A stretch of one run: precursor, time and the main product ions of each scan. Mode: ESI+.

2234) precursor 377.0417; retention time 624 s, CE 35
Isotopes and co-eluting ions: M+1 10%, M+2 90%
307.9657 = 32, 308.9341 = 100.

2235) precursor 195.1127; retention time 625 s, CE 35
138.0953 = 100.

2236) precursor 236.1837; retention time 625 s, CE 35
86.1220 = 100, 151.1535 = 3, 166.1139 = 55.

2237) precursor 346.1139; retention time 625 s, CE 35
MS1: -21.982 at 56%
137.0433 = 28, 154.1211 = 100, 184.1126 = 84, 214.0814 = 13, 277.9611 = 9, 284.2875 = 5, 316.2578 = 4, 328.2084 = 10.

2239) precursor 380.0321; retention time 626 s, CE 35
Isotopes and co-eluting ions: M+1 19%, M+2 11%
311.9327 = 100.

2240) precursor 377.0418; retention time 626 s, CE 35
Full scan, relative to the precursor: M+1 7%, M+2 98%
308.0300 = 38, 308.9787 = 100.

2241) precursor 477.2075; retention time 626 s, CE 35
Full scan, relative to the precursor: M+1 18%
137.1057 = 28, 144.1407 = 6, 154.0510 = 74, 162.0396 = 100, 323.8269 = 4.

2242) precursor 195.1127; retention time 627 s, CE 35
138.1189 = 100.

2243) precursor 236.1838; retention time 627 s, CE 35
86.0996 = 100, 87.1036 = 64, 151.0897 = 6, 166.1886 = 54.

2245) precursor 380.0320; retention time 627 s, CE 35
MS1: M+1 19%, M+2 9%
311.9490 = 100.

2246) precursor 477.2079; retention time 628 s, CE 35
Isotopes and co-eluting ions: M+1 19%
137.1653 = 25, 144.1391 = 6, 162.0616 = 100, 323.6902 = 3.

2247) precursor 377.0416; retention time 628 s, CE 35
308.0385 = 40, 308.9722 = 100.

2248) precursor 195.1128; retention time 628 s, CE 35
138.1160 = 100.

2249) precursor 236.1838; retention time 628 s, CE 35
151.1267 = 9, 166.1585 = 100, 221.2741 = 3.

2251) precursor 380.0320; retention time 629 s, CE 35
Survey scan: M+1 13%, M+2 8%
311.9077 = 100.

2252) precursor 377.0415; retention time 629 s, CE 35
308.0407 = 34, 309.0103 = 100.

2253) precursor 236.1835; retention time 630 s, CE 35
151.1404 = 6, 166.1737 = 100, 221.1653 = 5.

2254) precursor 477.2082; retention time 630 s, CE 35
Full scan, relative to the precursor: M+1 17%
137.1543 = 26, 144.0826 = 6, 154.0652 = 73, 162.0811 = 100.

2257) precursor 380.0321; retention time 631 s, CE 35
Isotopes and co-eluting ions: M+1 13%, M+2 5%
311.9083 = 100.

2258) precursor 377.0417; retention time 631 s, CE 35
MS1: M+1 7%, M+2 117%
308.0148 = 34, 308.9766 = 100.

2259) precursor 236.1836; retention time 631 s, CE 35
151.1352 = 11, 166.0824 = 100.

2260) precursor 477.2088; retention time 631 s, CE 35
137.1081 = 28, 144.0296 = 4, 154.0562 = 75, 162.0463 = 100.

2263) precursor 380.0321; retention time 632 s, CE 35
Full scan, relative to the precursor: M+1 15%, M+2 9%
311.9296 = 100.

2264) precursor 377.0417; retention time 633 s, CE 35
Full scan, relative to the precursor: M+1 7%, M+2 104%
308.0406 = 28, 309.0114 = 100.

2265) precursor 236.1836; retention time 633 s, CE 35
122.0477 = 8, 151.1621 = 100, 154.9697 = 8, 159.1032 = 12, 180.1801 = 33, 190.1896 = 4, 191.1784 = 6, 208.2363 = 10, 218.1456 = 12, 219.1895 = 5, 221.1898 = 27.

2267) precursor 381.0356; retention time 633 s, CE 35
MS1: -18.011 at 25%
311.9992 = 29, 312.9429 = 100.

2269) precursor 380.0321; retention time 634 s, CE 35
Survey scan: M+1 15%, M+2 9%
311.9659 = 100.

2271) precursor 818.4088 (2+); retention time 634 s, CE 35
472.1722 = 11, 642.2075 = 7, 665.8033 = 5, 666.4279 = 9, 679.9991 = 47, 688.0823 = 9, 722.5087 = 11, 727.7791 = 7, 736.4854 = 63, 744.4886 = 13, 777.8207 = 45, 778.5381 = 13, 786.6368 = 100, 796.0264 = 6, 801.0931 = 14, 994.3670 = 9, 1065.4839 = 17, 1066.5192 = 5, 1164.4978 = 37, 1165.5966 = 16, 1221.4763 = 14, 1358.5615 = 8.

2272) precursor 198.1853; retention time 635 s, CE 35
67.0803 = 19, 69.0823 = 47, 79.0851 = 29, 81.0337 = 59, 83.0541 = 100, 85.1069 = 7, 99.9544 = 36, 102.0574 = 4, 105.0644 = 9, 107.1248 = 65, 120.1297 = 4, 125.1485 = 26, 135.1554 = 18, 137.1639 = 5, 140.1348 = 4, 153.1280 = 3, 154.0692 = 5, 163.1328 = 28, 180.1116 = 71, 181.0866 = 20, 189.0175 = 8.

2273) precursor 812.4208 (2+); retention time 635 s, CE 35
666.5411 = 9, 667.3867 = 9, 680.2167 = 14, 681.1279 = 54, 681.9702 = 7, 723.0444 = 10, 723.9567 = 11, 729.0882 = 8, 736.9947 = 51, 737.9058 = 100, 789.4297 = 31, 794.6349 = 9, 995.5280 = 4, 1066.4745 = 5, 1067.4922 = 5, 1068.4980 = 3, 1165.5044 = 10, 1166.4707 = 14, 1167.4822 = 10, 1222.5620 = 4, 1223.4875 = 5, 1224.4600 = 5.

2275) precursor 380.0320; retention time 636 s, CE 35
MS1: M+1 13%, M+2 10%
311.9613 = 100.

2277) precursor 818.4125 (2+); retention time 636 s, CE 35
472.2010 = 11, 666.2469 = 22, 680.1481 = 81, 688.0320 = 11, 722.4499 = 10, 736.2707 = 51, 736.9070 = 43, 744.6821 = 17, 777.7858 = 56, 778.5397 = 43, 786.3330 = 82, 787.0130 = 100, 801.2299 = 29, 808.4295 = 14, 809.6384 = 14, 994.4006 = 12, 1065.5146 = 18, 1066.6079 = 12, 1164.5214 = 48, 1165.4871 = 25, 1221.5674 = 13, 1359.6290 = 10.

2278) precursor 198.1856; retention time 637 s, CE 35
70.0854 = 5, 85.1065 = 13, 86.0660 = 16, 97.1333 = 100, 99.1341 = 3, 100.1009 = 41, 105.0815 = 14, 106.1328 = 11, 120.1509 = 9, 124.1347 = 11, 125.0946 = 19, 139.1560 = 10, 140.0584 = 3, 154.1708 = 8, 156.9923 = 3, 166.1842 = 6, 177.0667 = 5, 180.1253 = 93, 181.1487 = 12, 188.9872 = 14.

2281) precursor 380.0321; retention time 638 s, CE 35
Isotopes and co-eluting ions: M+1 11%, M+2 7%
311.9360 = 100.

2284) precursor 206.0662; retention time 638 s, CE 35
102.0301 = 7, 160.0845 = 14, 188.0467 = 100.

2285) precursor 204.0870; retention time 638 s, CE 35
114.0740 = 12, 126.1165 = 7, 138.1724 = 5, 156.1566 = 5, 163.0165 = 22, 168.0178 = 20, 180.9153 = 5, 186.0455 = 100, 204.0894 = 11.

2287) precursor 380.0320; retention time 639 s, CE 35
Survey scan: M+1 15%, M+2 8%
311.9587 = 100.

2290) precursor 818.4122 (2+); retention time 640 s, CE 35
472.3591 = 9, 571.2914 = 6, 665.8134 = 17, 679.9531 = 53, 687.7388 = 5, 688.4875 = 5, 722.6252 = 14, 727.9145 = 7, 736.5328 = 70, 744.5601 = 16, 777.3664 = 7, 778.1042 = 36, 786.5554 = 100, 800.9413 = 21, 994.4695 = 13, 1065.4697 = 19, 1066.5151 = 7, 1164.4474 = 39, 1165.4823 = 19, 1221.6779 = 22, 1358.5804 = 8, 1359.6174 = 5.

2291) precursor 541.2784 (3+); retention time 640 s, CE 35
491.4427 = 13, 497.8325 = 4, 509.7211 = 12, 525.6735 = 4, 679.9689 = 4, 736.5671 = 100, 737.4142 = 4.

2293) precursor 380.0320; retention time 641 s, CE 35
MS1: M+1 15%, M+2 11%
311.9238 = 100.

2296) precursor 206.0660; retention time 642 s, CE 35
102.1247 = 7, 160.0499 = 14, 188.0668 = 100.

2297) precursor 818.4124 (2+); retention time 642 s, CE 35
455.1831 = 5, 472.2446 = 10, 665.7676 = 7, 666.4080 = 6, 680.0063 = 62, 687.6660 = 10, 722.2984 = 8, 736.5762 = 69, 744.2322 = 9, 777.5375 = 16, 778.1822 = 42, 786.5792 = 100, 801.0509 = 18, 994.3809 = 8, 1065.4004 = 15, 1066.4275 = 5, 1136.4742 = 6, 1164.5466 = 38, 1165.5619 = 16, 1221.4880 = 16, 1222.5190 = 6, 1358.5294 = 8.

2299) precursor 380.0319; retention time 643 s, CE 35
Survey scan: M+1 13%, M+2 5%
311.9583 = 100.

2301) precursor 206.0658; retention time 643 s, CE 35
102.1166 = 6, 160.0630 = 15, 188.0470 = 100.

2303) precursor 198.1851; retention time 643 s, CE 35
69.0763 = 46, 79.0349 = 28, 83.1038 = 100, 84.0670 = 5, 93.0654 = 40, 95.1035 = 46, 96.1323 = 15, 100.0931 = 32, 105.0435 = 8, 106.1385 = 5, 135.1709 = 14, 138.1517 = 4, 139.0508 = 10, 152.0989 = 7, 154.0519 = 19, 163.1009 = 22, 167.8573 = 6, 180.1288 = 79, 188.7732 = 14.

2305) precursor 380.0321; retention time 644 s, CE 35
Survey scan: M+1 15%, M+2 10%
311.9309 = 100.

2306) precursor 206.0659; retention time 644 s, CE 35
102.0572 = 7, 160.0616 = 13, 188.0665 = 100.

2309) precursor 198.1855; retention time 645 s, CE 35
79.0402 = 22, 82.1118 = 5, 90.9032 = 4, 105.0051 = 11, 110.1478 = 8, 111.1238 = 43, 113.0437 = 6, 119.0822 = 4, 120.1225 = 5, 125.1315 = 32, 128.1487 = 38, 139.1446 = 18, 152.0270 = 6, 154.1902 = 31, 157.0818 = 6, 163.1696 = 32, 177.2185 = 3, 180.0993 = 100, 181.2008 = 18, 188.9301 = 7.

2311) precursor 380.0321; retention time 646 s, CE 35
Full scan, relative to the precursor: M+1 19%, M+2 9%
311.9566 = 100.

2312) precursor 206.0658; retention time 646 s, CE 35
102.1210 = 6, 160.1400 = 14, 188.0195 = 100.

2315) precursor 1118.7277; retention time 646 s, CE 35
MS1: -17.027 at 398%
1005.4187 = 100.

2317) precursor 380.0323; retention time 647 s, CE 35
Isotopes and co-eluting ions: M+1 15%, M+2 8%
311.9940 = 100.

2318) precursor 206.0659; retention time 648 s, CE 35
102.0494 = 7, 160.1838 = 14, 188.0419 = 100.

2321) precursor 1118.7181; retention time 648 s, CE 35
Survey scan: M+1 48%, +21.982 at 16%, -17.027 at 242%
907.6174 = 100, 987.2893 = 61.

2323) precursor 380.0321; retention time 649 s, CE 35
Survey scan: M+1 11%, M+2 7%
311.9651 = 100.

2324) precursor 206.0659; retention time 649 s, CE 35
102.0355 = 6, 160.0389 = 15, 187.9998 = 100.

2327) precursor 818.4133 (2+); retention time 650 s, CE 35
472.2014 = 6, 665.9131 = 10, 679.9651 = 57, 687.7567 = 7, 722.6238 = 12, 736.2484 = 52, 736.9994 = 16, 744.2163 = 10, 777.7687 = 31, 778.4331 = 14, 786.6038 = 100, 800.6120 = 12, 801.4380 = 18, 808.3951 = 7, 994.4062 = 12, 1065.4707 = 14, 1066.5562 = 11, 1164.5162 = 42, 1165.5977 = 20, 1221.5131 = 16, 1222.6926 = 7, 1358.6882 = 6.

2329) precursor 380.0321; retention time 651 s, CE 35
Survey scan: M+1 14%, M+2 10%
311.9103 = 100.

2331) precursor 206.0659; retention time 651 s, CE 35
102.0289 = 7, 160.0814 = 13, 188.0752 = 100.

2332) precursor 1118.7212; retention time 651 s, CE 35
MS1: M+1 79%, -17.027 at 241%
681.1100 = 41, 916.0845 = 100.

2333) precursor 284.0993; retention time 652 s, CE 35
152.1801 = 100, 171.9818 = 4.

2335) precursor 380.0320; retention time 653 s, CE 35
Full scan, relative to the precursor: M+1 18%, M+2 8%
311.9356 = 100.

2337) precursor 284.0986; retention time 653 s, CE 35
152.0906 = 100, 171.8983 = 4.

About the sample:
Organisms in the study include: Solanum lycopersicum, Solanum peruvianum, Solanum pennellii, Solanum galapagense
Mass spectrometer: LTQ-FT (Thermo Fisher Scientific)
This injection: organism: Solanum peruvianum; tissue: fruit; cultivar: LA0372
Title: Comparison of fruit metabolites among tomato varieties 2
